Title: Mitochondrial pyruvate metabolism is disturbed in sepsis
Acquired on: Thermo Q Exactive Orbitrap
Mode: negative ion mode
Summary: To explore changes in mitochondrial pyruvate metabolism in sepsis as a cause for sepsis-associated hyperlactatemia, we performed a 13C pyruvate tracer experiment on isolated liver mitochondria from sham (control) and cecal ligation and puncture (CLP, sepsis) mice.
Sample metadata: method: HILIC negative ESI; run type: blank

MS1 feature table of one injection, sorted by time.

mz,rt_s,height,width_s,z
156.012,2015,4.5e6,587,-
568.506,2015,8.6e5,21,1
468.453,2015,7.2e5,44,-
637.418,2015,3.6e5,42,-
541.458,2015,6.4e5,26,1
85.029,2016,8.2e5,4,-
393.293,2017,7.7e5,6,-
528.475,2017,2.8e6,51,-
346.284,2019,1.7e6,3,-
393.293,2019,7.0e5,9,-
509.432,2019,6.1e5,27,-
408.395,2019,3.3e5,28,-
582.485,2020,4.3e5,48,-
407.309,2021,4.6e5,5,-
214.081,2022,5.1e5,241,-
346.285,2023,1.7e6,4,-
844.605,2024,8.2e5,126,-
564.475,2024,5.7e5,38,-
147.030,2024,4.5e5,4,-
393.293,2025,6.4e5,5,-
212.080,2025,5.2e5,28,-
123.012,2026,1.9e6,149,-
346.284,2026,1.6e6,3,-
311.294,2026,5.0e5,28,-
407.309,2026,4.3e5,7,-
392.363,2027,3.7e5,17,-
147.030,2030,5.7e5,4,-
492.405,2030,7.2e5,22,1
212.070,2030,6.9e5,14,-
452.385,2030,6.5e5,18,-
393.292,2030,4.4e5,6,-
346.285,2031,1.6e6,9,-
165.041,2033,4.7e5,23,-
407.309,2033,4.1e5,6,-
471.380,2033,3.3e5,23,-
393.294,2034,3.8e5,9,-
239.059,2035,5.1e5,23,-
407.309,2037,3.6e5,7,-
367.357,2038,8.1e5,41,-
87.045,2039,1.5e7,3,-
